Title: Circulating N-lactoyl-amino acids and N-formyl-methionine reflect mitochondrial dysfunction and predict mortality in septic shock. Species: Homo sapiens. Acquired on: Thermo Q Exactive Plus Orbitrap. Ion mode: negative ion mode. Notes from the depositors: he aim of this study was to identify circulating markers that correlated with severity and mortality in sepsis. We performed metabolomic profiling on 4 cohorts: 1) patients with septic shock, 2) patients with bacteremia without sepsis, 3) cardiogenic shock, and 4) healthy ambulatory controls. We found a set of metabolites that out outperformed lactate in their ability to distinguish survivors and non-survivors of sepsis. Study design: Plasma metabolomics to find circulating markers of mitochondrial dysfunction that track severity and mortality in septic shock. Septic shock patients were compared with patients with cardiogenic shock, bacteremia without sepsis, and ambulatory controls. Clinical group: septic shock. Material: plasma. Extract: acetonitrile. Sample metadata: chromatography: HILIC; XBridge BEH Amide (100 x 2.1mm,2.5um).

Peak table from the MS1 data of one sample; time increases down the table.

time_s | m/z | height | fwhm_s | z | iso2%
338 | 236.861 | 2.7e5 | 6 | - | -
338 | 191.056 | 2.5e5 | 7 | - | -
338 | 196.926 | 1.8e5 | 9 | - | -
338 | 109.041 | 1.2e5 | 7 | - | -
338 | 92.026 | 7.3e4 | 6 | - | -
338 | 177.040 | 6.9e4 | 6 | - | -
338 | 142.051 | 6.6e4 | 6 | - | -
339 | 94.981 | 8.9e5 | 5 | - | -
339 | 327.152 | 6.2e5 | 5 | - | -
339 | 116.960 | 4.8e5 | 5 | - | -
339 | 131.035 | 4.5e5 | 7 | - | -
339 | 212.160 | 4.3e5 | 5 | - | -
339 | 117.019 | 3.3e5 | 5 | - | -
339 | 160.949 | 2.5e5 | 6 | - | -
339 | 129.019 | 2.3e5 | 6 | - | -
339 | 72.993 | 2.0e5 | 7 | - | -
339 | 150.023 | 1.8e5 | 6 | - | -
339 | 95.986 | 1.6e5 | 5 | - | -
339 | 334.838 | 1.5e5 | 5 | - | -
339 | 72.970 | 9.2e4 | 5 | - | -
340 | 73.030 | 5.9e5 | 58 | - | -
342 | 336.971 | 9.3e5 | 3 | - | -
342 | 179.038 | 8.7e5 | 5 | - | -
342 | 196.983 | 7.2e5 | 6 | - | -
342 | 118.041 | 2.7e5 | 7 | - | -
342 | 240.992 | 2.5e5 | 6 | - | -
342 | 95.025 | 1.2e5 | 14 | - | -
343 | 127.051 | 7.8e5 | 6 | - | -
343 | 672.970 | 6.5e5 | 7 | - | -
343 | 664.983 | 4.5e5 | 3 | - | -
344 | 813.015 | 5.2e5 | 9 | - | -
344 | 754.973 | 3.8e5 | 8 | - | -
344 | 304.847 | 3.4e5 | 6 | - | -
344 | 746.985 | 3.3e5 | 7 | - | -
344 | 174.037 | 3.2e5 | 11 | - | -
345 | 650.052 | 8.5e5 | 6 | - | -
345 | 171.027 | 5.5e5 | 37 | - | -
345 | 155.032 | 4.2e5 | 38 | - | -
345 | 223.131 | 3.9e5 | 33 | - | -
345 | 304.994 | 3.5e5 | 23 | - | -
346 | 566.042 | 7.5e5 | 7 | - | -
346 | 732.055 | 6.5e5 | 5 | - | -
346 | 932.025 | 4.2e5 | 9 | - | -
346 | 223.005 | 4.0e5 | 7 | - | -
346 | 648.046 | 4.0e5 | 5 | - | -
346 | 305.051 | 3.6e5 | 34 | - | -
346 | 97.027 | 3.5e5 | 8 | - | -
346 | 862.505 | 3.3e5 | 9 | - | -
346 | 444.036 | 2.6e5 | 6 | - | -
346 | 305.083 | 2.0e5 | 13 | - | -
347 | 116.972 | 7.6e5 | 37 | - | -
347 | 880.047 | 6.4e5 | 9 | - | -
347 | 387.005 | 5.9e5 | 8 | - | -
347 | 305.000 | 5.6e5 | 34 | - | -
347 | 904.008 | 5.6e5 | 7 | - | -
347 | 537.016 | 5.2e5 | 21 | - | -
347 | 308.031 | 4.5e5 | 34 | - | -
347 | 386.993 | 3.9e5 | 34 | - | -
347 | 79.451 | 3.9e5 | 9 | - | -
347 | 768.521 | 3.2e5 | 9 | - | -
347 | 304.963 | 2.6e5 | 13 | - | -
347 | 468.985 | 2.4e5 | 9 | - | -
347 | 70.339 | 2.2e5 | 8 | - | -
347 | 386.986 | 2.1e5 | 13 | - | -
347 | 787.988 | 2.0e5 | 7 | - | -
347 | 73.002 | 2.0e5 | 7 | - | -
348 | 308.098 | 6.7e5 | 5 | - | -
348 | 891.023 | 5.7e5 | 9 | - | -
348 | 469.057 | 4.5e5 | 17 | - | -
348 | 390.034 | 4.1e5 | 14 | - | -
348 | 118.969 | 2.6e5 | 21 | - | -
348 | 659.002 | 2.3e5 | 9 | - | -
348 | 576.998 | 2.1e5 | 7 | - | -
348 | 698.024 | 2.0e5 | 13 | - | -
348 | 117.259 | 1.8e5 | 8 | - | -
348 | 82.114 | 1.5e5 | 6 | - | -
348 | 226.028 | 1.3e5 | 9 | - | -
350 | 70.340 | 8.9e5 | 14 | - | -
350 | 779.999 | 8.4e5 | 13 | - | -
350 | 305.047 | 7.1e5 | 36 | - | -
350 | 809.022 | 6.5e5 | 9 | - | -
350 | 727.018 | 6.5e5 | 9 | - | -
350 | 223.035 | 5.2e5 | 34 | - | -
350 | 76.257 | 5.1e5 | 36 | - | -
350 | 686.017 | 4.3e5 | 17 | - | -
350 | 616.019 | 4.1e5 | 32 | - | -
350 | 850.524 | 3.8e5 | 17 | - | -
350 | 79.451 | 3.7e5 | 8 | - | -
350 | 962.049 | 3.5e5 | 32 | - | -
350 | 944.005 | 3.4e5 | 7 | - | -
350 | 289.011 | 3.1e5 | 20 | - | -
350 | 551.076 | 2.3e5 | 8 | - | -
350 | 386.770 | 2.2e5 | 15 | - | -
350 | 109.986 | 1.7e5 | 9 | - | -
351 | 341.108 | 7.0e5 | 5 | - | -
351 | 768.020 | 6.7e5 | 10 | - | -
351 | 113.993 | 4.3e5 | 36 | - | -
351 | 401.129 | 4.2e5 | 5 | - | -
351 | 106.986 | 3.8e5 | 37 | - | -
351 | 914.985 | 2.6e5 | 6 | - | -
351 | 73.002 | 2.6e5 | 9 | - | -
352 | 121.044 | 5.4e5 | 7 | - | -
352 | 140.109 | 4.9e5 | 31 | - | -
352 | 117.019 | 2.5e5 | 5 | - | -
352 | 124.998 | 1.9e5 | 21 | - | -
353 | 222.908 | 3.8e5 | 18 | - | -
353 | 891.525 | 2.3e5 | 11 | - | -
353 | 701.022 | 1.9e5 | 14 | - | -
354 | 128.035 | 7.4e5 | 6 | - | -
354 | 801.085 | 7.2e5 | 6 | - | -
354 | 495.056 | 7.2e5 | 6 | - | -
354 | 210.049 | 6.9e5 | 6 | - | -
354 | 661.041 | 4.4e5 | 5 | - | -
354 | 304.843 | 3.8e5 | 14 | - | -
354 | 743.045 | 3.6e5 | 6 | - | -
354 | 362.981 | 2.3e5 | 17 | - | -
355 | 141.934 | 6.7e5 | 18 | - | -
355 | 140.108 | 6.2e5 | 9 | - | -
355 | 577.059 | 4.6e5 | 6 | - | -
355 | 504.056 | 2.2e5 | 6 | - | -
357 | 318.068 | 8.9e5 | 7 | - | -
357 | 258.047 | 4.2e5 | 9 | - | -
357 | 400.071 | 4.2e5 | 10 | - | -
357 | 422.054 | 2.9e5 | 5 | - | -
357 | 141.936 | 2.7e5 | 15 | - | -
357 | 564.077 | 2.6e5 | 5 | - | -
357 | 883.088 | 2.4e5 | 6 | - | -
357 | 838.544 | 2.4e5 | 9 | - | -
358 | 350.044 | 4.7e5 | 6 | - | -
358 | 211.030 | 3.7e5 | 7 | - | -
358 | 756.039 | 2.3e5 | 11 | - | -
359 | 599.064 | 5.7e5 | 7 | - | -
359 | 268.042 | 4.3e5 | 7 | - | -
359 | 681.066 | 3.6e5 | 9 | - | -
359 | 188.045 | 3.5e5 | 6 | - | -
359 | 432.047 | 3.2e5 | 6 | - | -
359 | 293.033 | 3.2e5 | 6 | - | -
359 | 176.044 | 2.7e5 | 8 | - | -
359 | 514.050 | 2.7e5 | 8 | - | -
359 | 73.002 | 1.9e5 | 8 | - | -
360 | 619.020 | 3.3e5 | 23 | - | -
360 | 79.451 | 3.1e5 | 7 | - | -
360 | 375.036 | 2.4e5 | 8 | - | -
361 | 295.052 | 4.7e5 | 6 | - | -
361 | 103.040 | 3.1e5 | 212 | - | -
361 | 377.055 | 2.9e5 | 7 | - | -
361 | 222.911 | 2.6e5 | 23 | - | -
361 | 304.848 | 2.6e5 | 17 | - | -
361 | 459.058 | 1.8e5 | 7 | - | -
361 | 770.977 | 1.3e5 | 8 | - | -
362 | 140.991 | 7.2e5 | 7 | - | -
363 | 193.035 | 8.3e5 | 6 | - | -
363 | 319.052 | 5.7e5 | 6 | - | -
363 | 275.038 | 4.2e5 | 5 | - | -
363 | 511.026 | 2.1e5 | 15 | - | -
366 | 174.088 | 9.3e5 | 5 | - | -
366 | 131.083 | 5.9e5 | 5 | - | -
366 | 256.091 | 5.8e5 | 6 | - | -
366 | 250.031 | 5.2e5 | 3 | - | -
366 | 338.095 | 3.1e5 | 5 | - | -
367 | 606.970 | 3.6e5 | 13 | - | -
367 | 942.996 | 1.7e5 | 9 | - | -
368 | 183.013 | 3.1e5 | 28 | - | -
368 | 534.494 | 2.1e5 | 16 | - | -
369 | 698.500 | 6.4e5 | 8 | - | -
369 | 594.989 | 5.7e5 | 13 | - | -
369 | 914.986 | 5.1e5 | 11 | - | -
369 | 885.963 | 4.1e5 | 11 | 2 | -
369 | 722.461 | 2.4e5 | 11 | - | -
369 | 639.956 | 2.3e5 | 20 | - | -
369 | 387.281 | 2.1e5 | 15 | - | -
369 | 82.114 | 1.7e5 | 21 | - | -
369 | 289.011 | 1.7e5 | 9 | - | -
370 | 387.005 | 6.4e5 | 20 | - | -
370 | 598.955 | 3.6e5 | 17 | - | -
370 | 966.958 | 2.6e5 | 18 | - | -
371 | 680.957 | 7.6e5 | 20 | - | -
371 | 141.935 | 7.1e5 | 10 | - | -
371 | 140.107 | 6.6e5 | 11 | - | -
371 | 533.991 | 6.0e5 | 11 | - | -
371 | 553.988 | 5.1e5 | 7 | - | -
371 | 860.995 | 5.0e5 | 11 | - | -
371 | 710.480 | 5.0e5 | 11 | - | -
371 | 821.504 | 4.5e5 | 7 | - | -
371 | 645.016 | 3.8e5 | 9 | - | -
371 | 838.042 | 3.8e5 | 22 | - | -
371 | 809.523 | 3.1e5 | 10 | - | -
371 | 729.975 | 3.0e5 | 11 | - | -
371 | 73.002 | 2.9e5 | 9 | - | -
371 | 140.009 | 2.6e5 | 37 | - | -
371 | 691.193 | 1.8e5 | 8 | - | -
371 | 91.225 | 1.4e5 | 11 | - | -
373 | 768.020 | 8.9e5 | 6 | - | -
373 | 791.981 | 8.7e5 | 9 | 2 | -
373 | 862.002 | 7.6e5 | 10 | 2 | -
373 | 778.992 | 7.2e5 | 20 | - | -
373 | 657.498 | 6.9e5 | 9 | - | -
373 | 809.021 | 6.8e5 | 8 | - | -
373 | 832.983 | 6.7e5 | 10 | 2 | -
373 | 586.974 | 6.6e5 | 23 | - | -
373 | 534.016 | 5.8e5 | 13 | - | -
373 | 669.479 | 5.8e5 | 8 | 2 | -
373 | 751.482 | 5.5e5 | 7 | - | -
373 | 803.962 | 5.2e5 | 10 | - | -
373 | 891.024 | 5.1e5 | 7 | - | -
373 | 955.987 | 5.0e5 | 6 | - | -
373 | 79.451 | 4.7e5 | 11 | - | -
373 | 686.018 | 4.4e5 | 9 | - | -
373 | 920.045 | 4.3e5 | 11 | 2 | -
373 | 96.759 | 3.6e5 | 13 | - | -
373 | 688.973 | 3.6e5 | 18 | - | -
373 | 553.013 | 3.4e5 | 32 | - | -
373 | 673.028 | 3.1e5 | 11 | - | -
373 | 98.025 | 2.2e5 | 39 | - | -
373 | 676.992 | 2.0e5 | 5 | - | -
373 | 565.969 | 1.9e5 | 16 | - | -
373 | 114.020 | 1.5e5 | 30 | - | -
373 | 70.451 | 1.4e5 | 8 | - | -
373 | 87.045 | 1.4e5 | 30 | - | -
374 | 141.041 | 9.1e5 | 7 | - | -
374 | 727.019 | 7.3e5 | 11 | - | -
374 | 873.984 | 6.8e5 | 9 | - | -
374 | 850.022 | 5.6e5 | 7 | - | -
374 | 575.495 | 3.9e5 | 11 | - | -
374 | 495.173 | 3.3e5 | 5 | - | -
374 | 897.507 | 2.8e5 | 34 | - | -
374 | 815.942 | 2.5e5 | 14 | - | -
374 | 341.109 | 2.1e5 | 9 | - | -
374 | 108.007 | 1.9e5 | 37 | - | -
375 | 739.501 | 6.8e5 | 10 | - | -
375 | 647.972 | 3.7e5 | 7 | - | -
375 | 545.972 | 3.6e5 | 18 | 2 | -
375 | 117.259 | 1.7e5 | 9 | - | -
376 | 532.982 | 7.8e5 | 22 | - | -
376 | 450.980 | 7.5e5 | 22 | - | -
376 | 413.170 | 6.3e5 | 5 | - | -
376 | 721.959 | 4.4e5 | 20 | - | -
376 | 884.955 | 3.1e5 | 20 | - | -
377 | 368.976 | 6.4e5 | 5 | - | -
377 | 286.974 | 6.3e5 | 3 | - | -
377 | 81.991 | 3.4e5 | 32 | - | -
378 | 131.046 | 7.3e5 | 3 | - | -
378 | 193.035 | 7.0e5 | 3 | - | -
378 | 87.009 | 5.2e5 | 8 | - | -
378 | 217.030 | 4.4e5 | 3 | - | -
378 | 104.036 | 4.0e5 | 5 | - | -
378 | 174.088 | 3.8e5 | 5 | - | -
378 | 663.047 | 2.8e5 | 5 | - | -
378 | 131.083 | 2.8e5 | 6 | - | -
378 | 131.035 | 2.6e5 | 14 | - | -
378 | 621.036 | 2.4e5 | 7 | - | -
378 | 71.014 | 1.8e5 | 17 | - | -
378 | 72.993 | 1.7e5 | 14 | - | -
378 | 113.024 | 1.6e5 | 15 | - | -
378 | 84.009 | 1.6e5 | 5 | - | -
378 | 357.029 | 1.3e5 | 6 | - | -
378 | 703.038 | 7.0e4 | 7 | - | -
378 | 76.032 | 6.5e4 | 19 | - | -
378 | 101.011 | 6.2e4 | 14 | - | -
379 | 146.046 | 6.1e5 | 6 | - | -
379 | 166.984 | 4.7e5 | 6 | - | -
379 | 147.030 | 4.3e5 | 6 | - | -
379 | 395.055 | 4.2e5 | 6 | - | -
379 | 539.033 | 2.9e5 | 7 | 1 | -
379 | 457.030 | 2.6e5 | 6 | - | -
379 | 158.939 | 2.4e5 | 5 | - | -
379 | 255.233 | 1.9e5 | 26 | - | -
379 | 605.005 | 1.6e5 | 6 | - | -
379 | 523.002 | 1.4e5 | 6 | - | -
379 | 113.036 | 1.3e5 | 8 | - | -
379 | 115.040 | 8.5e4 | 22 | - | -
379 | 129.056 | 6.7e4 | 22 | - | -
379 | 103.022 | 6.6e4 | 7 | - | -
379 | 138.037 | 6.4e4 | 9 | - | -
379 | 84.991 | 6.2e4 | 12 | - | -
379 | 440.999 | 4.6e4 | 6 | - | -
381 | 261.073 | 7.6e5 | 5 | - | -
381 | 132.030 | 5.9e5 | 5 | - | -
381 | 310.054 | 4.4e5 | 3 | - | -
381 | 341.999 | 4.3e5 | 5 | - | -
381 | 190.036 | 3.8e5 | 5 | - | -
381 | 166.015 | 3.6e5 | 5 | - | -
381 | 135.027 | 3.5e5 | 7 | - | -
381 | 431.022 | 3.4e5 | 5 | 1 | -
381 | 351.009 | 3.4e5 | 5 | - | -
381 | 117.017 | 3.3e5 | 7 | - | -
381 | 733.050 | 2.9e5 | 5 | - | -
381 | 115.004 | 2.9e5 | 7 | - | -
381 | 175.072 | 2.3e5 | 5 | - | -
381 | 78.265 | 2.3e5 | 5 | - | -
381 | 247.094 | 2.1e5 | 6 | - | -
381 | 201.025 | 2.0e5 | 6 | - | -
381 | 203.067 | 1.8e5 | 5 | - | -
381 | 253.031 | 1.8e5 | 6 | - | -
381 | 112.040 | 1.7e5 | 5 | - | -
381 | 293.176 | 1.7e5 | 6 | - | -
381 | 153.999 | 1.3e5 | 5 | - | -
381 | 88.988 | 1.3e5 | 3 | - | -
381 | 433.011 | 1.0e5 | 3 | - | -
381 | 268.055 | 9.7e4 | 5 | - | -
381 | 152.046 | 9.5e4 | 15 | - | -
381 | 141.075 | 8.4e4 | 11 | - | -
381 | 90.028 | 7.3e4 | 23 | - | -
381 | 644.998 | 7.0e4 | 8 | - | -
381 | 216.070 | 6.7e4 | 10 | - | -
381 | 129.092 | 6.4e4 | 22 | - | -
381 | 102.056 | 5.8e4 | 11 | - | -
381 | 515.015 | 4.8e4 | 5 | - | -
382 | 229.093 | 3.1e5 | 13 | - | -
382 | 165.040 | 2.5e5 | 18 | - | -
382 | 141.031 | 1.2e5 | 7 | - | -
382 | 143.108 | 5.8e4 | 19 | - | -
382 | 247.051 | 4.8e4 | 12 | - | -
382 | 281.249 | 4.6e4 | 19 | - | -
382 | 126.020 | 4.3e4 | 12 | - | -
383 | 122.022 | 8.4e5 | 7 | - | -
383 | 135.030 | 7.0e5 | 15 | - | -
383 | 248.973 | 1.5e5 | 22 | - | -
383 | 96.009 | 1.4e5 | 24 | - | -
383 | 215.010 | 1.3e5 | 23 | - | -
383 | 396.115 | 1.2e5 | 5 | - | -
383 | 710.970 | 6.2e4 | 8 | - | -
384 | 100.986 | 8.7e5 | 17 | - | -
384 | 204.971 | 6.6e5 | 11 | - | -
384 | 91.030 | 2.2e5 | 9 | - | -
384 | 176.044 | 2.0e5 | 13 | - | -
384 | 270.942 | 2.0e5 | 11 | - | -
384 | 182.989 | 1.2e5 | 14 | - | -
384 | 80.012 | 1.2e5 | 17 | - | -
384 | 111.020 | 8.1e4 | 23 | - | -
384 | 109.041 | 8.0e4 | 23 | - | -
384 | 376.907 | 6.9e4 | 7 | - | -
384 | 157.994 | 5.6e4 | 17 | - | -
384 | 122.968 | 4.2e4 | 8 | - | -
384 | 344.958 | 4.2e4 | 7 | - | -
384 | 142.014 | 4.1e4 | 5 | - | -
384 | 117.056 | 4.0e4 | 19 | - | -
384 | 278.986 | 3.5e4 | 6 | - | -
385 | 94.981 | 6.2e5 | 11 | - | -
385 | 255.060 | 3.1e5 | 7 | - | -
385 | 352.946 | 2.0e5 | 11 | - | -
385 | 434.949 | 1.7e5 | 8 | - | -
385 | 310.935 | 1.1e5 | 10 | - | -
385 | 162.960 | 1.0e5 | 13 | - | -
385 | 188.939 | 9.4e4 | 13 | - | -
385 | 458.910 | 8.5e4 | 7 | - | -
385 | 126.905 | 8.4e4 | 22 | - | -
385 | 474.941 | 8.0e4 | 7 | - | -
385 | 228.932 | 6.2e4 | 7 | - | -
385 | 199.170 | 5.7e4 | 19 | - | -
385 | 598.955 | 5.7e4 | 7 | - | -
385 | 122.036 | 5.1e4 | 11 | - | -
385 | 646.878 | 4.1e4 | 6 | - | -
385 | 638.947 | 3.8e4 | 7 | - | -
385 | 136.991 | 3.7e4 | 16 | - | -
385 | 110.036 | 3.6e4 | 6 | - | -
385 | 369.980 | 3.3e4 | 6 | - | -
385 | 126.031 | 3.2e4 | 17 | - | -
387 | 233.078 | 9.1e5 | 7 | 1 | -
387 | 172.958 | 7.6e5 | 10 | - | -
387 | 215.067 | 5.9e5 | 7 | - | -
387 | 255.047 | 2.1e5 | 7 | - | -
387 | 389.126 | 2.0e5 | 11 | - | -
387 | 285.989 | 1.6e5 | 8 | - | -
387 | 144.976 | 1.2e5 | 14 | - | -
387 | 325.114 | 1.2e5 | 5 | - | -
387 | 277.042 | 1.1e5 | 8 | - | -
387 | 392.938 | 1.1e5 | 7 | - | -
387 | 173.957 | 8.9e4 | 7 | - | -
387 | 359.045 | 7.0e4 | 5 | - | -
387 | 556.944 | 6.7e4 | 7 | - | -
387 | 391.123 | 6.2e4 | 8 | - | -
387 | 540.913 | 6.0e4 | 7 | - | -
387 | 99.010 | 5.3e4 | 7 | - | -
387 | 178.072 | 4.5e4 | 11 | - | -
387 | 580.905 | 3.9e4 | 5 | - | -
387 | 166.062 | 3.9e4 | 8 | - | -
387 | 89.043 | 3.8e4 | 10 | - | -
387 | 184.073 | 3.6e4 | 6 | - | -
387 | 291.121 | 3.6e4 | 6 | - | -
387 | 302.948 | 3.5e4 | 6 | - | -
387 | 311.097 | 3.3e4 | 7 | - | -
387 | 228.090 | 2.9e4 | 6 | - | -
387 | 564.874 | 2.6e4 | 7 | - | -
388 | 353.149 | 9.0e5 | 14 | - | -
388 | 185.076 | 5.1e5 | 13 | - | -
388 | 508.218 | 3.4e5 | 13 | 1 | -
388 | 105.038 | 3.0e5 | 17 | - | -
388 | 416.145 | 2.7e5 | 10 | - | -
388 | 118.041 | 1.9e5 | 11 | - | -
388 | 140.960 | 1.5e5 | 10 | - | -
388 | 435.152 | 1.4e5 | 10 | - | -
388 | 352.146 | 1.4e5 | 13 | - | -
388 | 95.025 | 1.3e5 | 17 | - | -
388 | 154.947 | 1.0e5 | 8 | - | -
388 | 335.139 | 9.7e4 | 12 | - | -
388 | 123.048 | 8.8e4 | 13 | - | -
388 | 171.041 | 7.9e4 | 12 | - | -
388 | 499.219 | 6.5e4 | 8 | - | -
388 | 507.215 | 5.2e4 | 8 | - | -
